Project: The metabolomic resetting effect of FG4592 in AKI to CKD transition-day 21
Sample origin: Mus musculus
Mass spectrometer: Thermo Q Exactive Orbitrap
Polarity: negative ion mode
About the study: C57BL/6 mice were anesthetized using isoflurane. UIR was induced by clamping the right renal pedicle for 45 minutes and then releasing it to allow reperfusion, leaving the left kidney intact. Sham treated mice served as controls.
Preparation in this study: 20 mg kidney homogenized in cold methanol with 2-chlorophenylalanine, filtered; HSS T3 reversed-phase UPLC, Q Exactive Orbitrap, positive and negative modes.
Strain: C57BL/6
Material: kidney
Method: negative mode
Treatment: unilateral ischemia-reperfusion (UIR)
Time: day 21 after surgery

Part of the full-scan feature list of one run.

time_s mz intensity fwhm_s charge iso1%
31 181.071 6.0e6 4 1 7
31 130.086 2.4e6 6 - -
31 116.070 1.2e6 7 - -
31 121.028 1.2e6 12 - -
33 164.071 1.0e6 10 - -
35 134.893 2.5e6 9 - -
35 111.019 1.8e6 21 - -
35 149.046 1.2e6 23 1 6
36 128.034 2.2e6 9 - -
36 103.039 1.1e6 9 - -
40 116.927 2.3e6 35 - -
40 272.884 1.7e6 33 - -
41 89.023 1.2e6 9 - -
43 134.893 1.6e6 7 - -
43 103.039 1.3e6 5 - -
45 128.034 2.3e6 21 - -
47 89.023 1.6e6 4 - -
47 194.905 8.6e6 33 - -
49 103.039 1.6e6 7 - -
49 134.894 1.5e6 2 - -
53 134.893 1.4e6 2 - -
55 134.893 1.4e6 9 - -
58 103.039 1.5e6 13 - -
63 195.905 1.5e6 33 - -
65 320.063 2.9e6 4 1 12
65 134.893 1.2e6 2 - -
65 419.988 9.7e5 3 1 22
65 302.052 9.1e5 4 1 13
68 338.997 1.0e6 6 1 9
69 191.019 6.0e7 5 1 7
69 275.018 2.0e6 5 - -
69 111.007 1.5e6 5 1 7
69 273.002 1.1e6 6 - -
69 175.024 1.0e6 6 1 6
71 129.018 1.5e6 5 1 5
71 184.985 1.0e6 5 - -
71 133.013 3.0e7 4 1 6
71 173.008 2.3e6 7 1 7
73 96.959 4.5e7 5 - -
73 194.927 2.7e7 5 - -
73 115.002 5.8e6 5 1 4
73 322.078 2.7e6 7 - -
73 196.922 2.5e6 5 - -
73 98.954 2.2e6 5 - -
73 209.030 1.1e6 6 - -
73 316.044 1.0e6 6 1 9
73 311.002 8.2e5 6 - -
74 259.023 9.2e6 7 1 7
74 147.029 5.2e6 6 - -
74 356.990 3.3e6 6 - -
74 88.986 9.9e5 6 - -
74 304.982 9.0e5 5 - -
76 357.000 3.4e6 4 - -
76 300.049 3.2e6 6 - -
76 229.011 1.7e6 6 - -
76 171.005 1.5e6 7 - -
76 188.056 1.0e6 6 - -
77 194.946 8.8e7 6 - -
77 176.935 4.3e7 6 - -
77 208.961 6.3e6 6 - -
77 196.894 2.0e6 6 - -
77 298.070 1.9e6 7 - -
78 244.023 9.0e6 4 - -
78 237.988 6.8e6 4 - -
78 241.059 6.0e6 5 - -
78 289.116 3.0e6 5 - -
78 339.037 1.3e6 4 - -
78 190.017 1.1e6 7 - -
78 183.007 1.0e6 4 - -
78 403.113 8.3e5 6 - -
80 146.045 1.9e8 5 1 6
80 132.029 9.0e7 5 1 5
80 193.035 4.8e7 6 1 7
80 128.034 2.2e7 6 1 5
80 300.040 1.9e7 5 1 9
80 140.010 1.3e7 5 - -
80 250.057 5.1e6 5 1 9
80 228.064 3.6e6 4 - -
80 129.018 3.1e6 4 - -
80 160.060 3.0e6 6 - -
80 280.036 3.0e6 4 - -
80 280.068 2.3e6 5 - -
80 102.054 2.2e6 5 - -
80 333.060 1.6e6 5 - -
80 321.094 1.5e6 6 - -
80 397.080 1.5e6 4 - -
80 425.081 1.2e6 5 - -
80 88.039 1.2e6 5 - -
80 505.989 1.1e6 6 - -
80 406.076 9.8e5 4 - -
81 195.050 2.3e8 4 1 6
81 168.042 1.0e7 5 - -
81 218.035 7.2e6 4 - -
81 294.084 6.4e6 5 1 10
81 302.065 4.0e6 5 1 8
81 264.073 3.2e6 5 1 12
81 132.945 2.3e6 5 - -
81 251.052 2.2e6 5 - -
81 131.034 1.5e6 9 - -
81 413.075 1.3e6 5 - -
